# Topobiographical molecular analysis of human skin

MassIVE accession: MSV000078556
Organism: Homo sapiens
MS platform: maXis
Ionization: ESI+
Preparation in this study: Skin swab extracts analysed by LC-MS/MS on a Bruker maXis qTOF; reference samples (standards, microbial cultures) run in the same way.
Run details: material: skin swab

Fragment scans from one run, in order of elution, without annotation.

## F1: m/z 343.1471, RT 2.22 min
104.070: 6
105.033: 96
163.038: 6
163.075: 100
164.077: 14
177.090: 6
215.047: 6
218.090: 7
225.054: 6
246.140: 7
293.173: 6
309.202: 7
327.200: 9
341.156: 10

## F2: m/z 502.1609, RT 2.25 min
139.041: 10
149.062: 9
184.075: 10
185.078: 12
257.038: 12
283.148: 16
345.109: 11
366.121: 10
381.173: 10
413.714: 11
458.732: 10
483.228: 13
499.147: 15
502.163: 100

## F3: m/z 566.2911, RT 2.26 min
123.115: 12
251.124: 100
252.130: 15
307.115: 15
310.137: 15
323.148: 15
337.102: 40
338.105: 15
365.133: 17
366.134: 14
388.152: 12
517.123: 16
564.213: 13
566.292: 61

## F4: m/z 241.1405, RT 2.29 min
107.083: 10
115.057: 13
121.104: 10
123.079: 14
149.092: 13
153.089: 14
155.110: 11
207.138: 13
221.116: 11
223.134: 12
225.134: 10
239.087: 23
239.128: 27
241.140: 100

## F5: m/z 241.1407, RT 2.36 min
105.035: 7
123.078: 15
132.100: 8
135.080: 9
137.098: 7
143.105: 9
155.105: 6
161.095: 7
177.133: 6
195.098: 9
207.135: 9
239.085: 12
239.125: 15
241.139: 100

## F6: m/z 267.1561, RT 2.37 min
103.057: 15
111.082: 24
123.082: 15
133.097: 14
135.084: 14
139.115: 15
145.112: 14
168.110: 15
171.112: 14
185.124: 15
209.114: 43
265.102: 35
265.141: 60
267.154: 100

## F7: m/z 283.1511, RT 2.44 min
93.072: 3
127.076: 3
141.086: 4
167.068: 4
181.081: 3
223.137: 3
231.139: 3
242.085: 3
247.127: 4
265.139: 21
266.140: 4
281.101: 4
281.134: 19
283.150: 100

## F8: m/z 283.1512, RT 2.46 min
103.074: 3
148.046: 3
149.097: 4
165.091: 3
193.079: 3
223.093: 4
223.130: 4
225.108: 4
247.131: 4
248.169: 3
251.081: 10
265.138: 17
281.134: 31
283.151: 100

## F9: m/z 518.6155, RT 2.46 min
129.102: 32
186.121: 28
187.107: 29
189.083: 37
253.096: 19
259.089: 27
265.141: 32
266.151: 20
281.132: 23
283.149: 34
352.159: 28
365.136: 23
516.192: 22
518.616: 100

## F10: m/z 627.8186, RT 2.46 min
265.145: 11
283.150: 100
284.153: 29
313.164: 8
325.125: 10
325.173: 10
326.156: 9
339.175: 8
365.130: 29
366.141: 8
367.170: 12
369.183: 9
370.212: 7
627.820: 18

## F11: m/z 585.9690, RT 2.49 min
110.070: 7
129.100: 11
181.047: 7
186.126: 6
268.161: 6
281.132: 6
283.153: 8
325.158: 10
337.099: 6
361.175: 6
365.136: 8
410.224: 6
475.746: 7
585.969: 100

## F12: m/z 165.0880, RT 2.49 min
105.031: 64
107.048: 26
109.052: 60
118.040: 26
119.970: 31
120.079: 41
136.050: 28
144.032: 29
147.044: 57
148.047: 39
148.085: 27
149.115: 27
163.075: 100
165.091: 53

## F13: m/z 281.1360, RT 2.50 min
123.120: 8
149.024: 7
149.056: 10
155.107: 9
165.087: 9
173.104: 7
175.114: 8
179.103: 9
181.094: 7
223.132: 10
263.175: 8
265.140: 18
279.116: 17
281.135: 100

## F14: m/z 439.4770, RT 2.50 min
129.099: 37
199.070: 16
251.127: 20
253.089: 17
254.146: 14
270.145: 14
283.148: 25
332.206: 12
366.206: 14
434.970: 20
435.228: 12
435.476: 39
437.235: 100
439.482: 29

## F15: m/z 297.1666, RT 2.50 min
93.070: 13
143.094: 10
149.062: 15
193.061: 10
203.071: 14
223.823: 11
236.023: 11
245.113: 17
257.249: 30
275.256: 20
279.087: 10
295.126: 11
295.149: 19
297.166: 100

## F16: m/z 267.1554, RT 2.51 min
127.071: 2
129.054: 3
136.047: 3
151.077: 3
173.096: 3
175.075: 3
185.070: 2
187.109: 3
203.101: 3
209.114: 3
249.109: 3
265.103: 10
265.141: 7
267.156: 100

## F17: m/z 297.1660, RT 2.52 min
149.060: 13
171.117: 8
193.096: 7
195.101: 8
203.107: 7
245.114: 15
257.246: 16
258.251: 7
263.085: 6
263.166: 9
281.073: 9
295.122: 9
295.155: 13
297.167: 100

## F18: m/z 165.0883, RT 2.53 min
103.054: 22
105.033: 62
106.036: 22
107.086: 23
109.051: 31
109.066: 20
119.085: 13
121.097: 17
122.056: 13
125.096: 18
133.066: 21
147.042: 15
163.074: 100
165.088: 30

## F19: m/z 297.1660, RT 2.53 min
110.973: 5
131.050: 7
149.059: 7
157.067: 7
165.131: 5
239.236: 6
245.118: 7
250.073: 5
257.246: 8
261.099: 5
279.115: 6
279.150: 6
295.154: 18
297.168: 100

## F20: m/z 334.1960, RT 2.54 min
105.033: 27
147.078: 12
149.058: 100
150.063: 10
160.134: 27
165.042: 7
175.074: 8
183.100: 7
200.065: 7
247.165: 21
250.067: 7
299.184: 9
315.135: 11
334.191: 11

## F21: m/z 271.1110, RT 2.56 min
155.083: 10
165.069: 13
167.067: 12
177.082: 10
183.075: 14
191.104: 20
193.096: 12
195.104: 15
205.163: 10
206.081: 11
237.107: 13
247.023: 19
269.138: 13
271.114: 100

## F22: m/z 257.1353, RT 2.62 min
111.078: 20
112.083: 7
121.099: 9
153.088: 8
181.118: 9
187.076: 8
199.101: 7
205.122: 7
207.138: 10
221.153: 16
223.094: 10
225.155: 7
255.118: 12
257.135: 100

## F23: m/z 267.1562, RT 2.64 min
115.053: 13
141.071: 5
144.055: 5
145.063: 6
159.079: 6
189.090: 6
207.098: 6
219.098: 7
220.107: 5
231.099: 5
249.111: 100
250.113: 15
265.141: 17
267.156: 84

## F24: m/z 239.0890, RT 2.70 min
91.052: 2
105.032: 3
120.080: 4
133.098: 3
139.076: 3
163.074: 4
189.093: 4
191.143: 3
192.101: 4
219.099: 16
220.105: 4
223.130: 3
237.108: 3
239.088: 100

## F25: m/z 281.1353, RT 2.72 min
123.080: 16
127.037: 9
139.036: 14
149.131: 9
161.051: 9
165.060: 8
165.090: 10
167.111: 9
176.075: 8
251.126: 15
264.130: 16
265.139: 8
279.118: 17
281.135: 100

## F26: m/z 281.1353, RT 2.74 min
119.049: 7
121.029: 11
123.080: 10
125.095: 11
137.098: 10
139.038: 22
165.085: 15
205.121: 11
211.141: 10
239.082: 12
263.134: 7
265.143: 17
279.132: 10
281.134: 100

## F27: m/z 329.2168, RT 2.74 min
105.032: 29
137.093: 8
149.059: 59
155.107: 14
175.117: 8
195.096: 13
196.105: 8
212.069: 9
217.084: 10
231.091: 8
277.177: 8
286.284: 10
327.213: 10
329.217: 100

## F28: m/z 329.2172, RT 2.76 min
105.033: 58
123.078: 18
149.059: 100
165.052: 10
189.128: 12
191.145: 10
209.118: 15
210.117: 13
275.202: 11
293.173: 12
296.146: 12
327.083: 18
327.213: 13
329.218: 39

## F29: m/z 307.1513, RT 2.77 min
107.050: 7
107.083: 6
123.080: 8
189.114: 7
197.064: 6
205.115: 9
207.093: 6
215.062: 6
227.161: 6
240.115: 7
303.011: 7
305.136: 8
305.212: 7
307.150: 100

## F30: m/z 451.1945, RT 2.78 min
155.065: 19
167.070: 19
175.075: 18
178.078: 17
193.087: 21
208.084: 18
278.111: 14
329.137: 19
347.146: 100
349.146: 16
352.136: 15
385.166: 16
421.185: 42
422.188: 16
